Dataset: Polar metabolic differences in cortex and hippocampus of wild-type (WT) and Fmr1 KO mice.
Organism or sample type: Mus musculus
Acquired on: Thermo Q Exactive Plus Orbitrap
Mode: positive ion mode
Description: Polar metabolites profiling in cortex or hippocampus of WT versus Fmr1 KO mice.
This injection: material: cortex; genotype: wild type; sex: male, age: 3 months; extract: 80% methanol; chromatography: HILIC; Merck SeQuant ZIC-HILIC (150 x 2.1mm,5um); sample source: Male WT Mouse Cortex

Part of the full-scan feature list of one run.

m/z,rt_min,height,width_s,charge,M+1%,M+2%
990.231,11.20,1.7e5,23,-,-,-
935.275,11.20,1.3e5,7,2,134,-
986.173,11.20,1.1e5,20,-,-,-
931.551,11.20,1.1e5,19,-,-,-
929.662,11.20,1.0e5,10,-,-,-
230.990,11.20,5.7e4,10,-,-,-
985.995,11.23,2.2e5,17,-,-,-
97.992,11.23,2.1e5,38,-,-,-
985.113,11.23,1.3e5,22,-,-,-
882.633,11.23,7.6e4,10,-,-,-
116.107,11.23,6.8e4,15,-,-,-
125.038,11.23,6.8e4,28,-,-,-
840.599,11.25,3.3e5,23,-,-,-
987.526,11.25,2.9e5,16,-,-,-
987.819,11.25,2.8e5,13,-,-,-
360.069,11.25,2.6e5,20,-,-,-
935.219,11.25,2.0e5,6,-,-,-
883.944,11.25,1.8e5,16,-,-,-
933.166,11.25,1.8e5,25,-,-,-
931.108,11.25,1.6e5,12,3,105,-
930.444,11.25,1.5e5,13,-,-,-
936.386,11.25,1.4e5,26,-,-,-
884.104,11.25,1.3e5,10,-,-,-
932.275,11.25,1.2e5,12,-,-,-
103.753,11.25,1.0e5,19,-,-,-
929.718,11.25,1.0e5,12,-,-,-
884.894,11.28,5.1e5,25,-,-,-
840.550,11.28,3.7e5,22,-,-,-
989.115,11.28,3.3e5,17,-,-,-
987.642,11.28,2.8e5,25,-,-,-
989.938,11.28,2.3e5,17,1,97,-
988.230,11.28,2.0e5,20,1,76,-
935.108,11.28,1.9e5,35,-,-,-
840.249,11.28,1.9e5,22,2,111,-
800.571,11.28,1.9e5,19,-,-,-
934.443,11.28,1.4e5,20,-,-,-
881.471,11.28,1.3e5,13,-,-,-
109.856,11.28,1.1e5,19,-,-,-
236.998,11.28,7.9e4,12,-,-,-
103.771,11.28,7.3e4,12,-,-,-
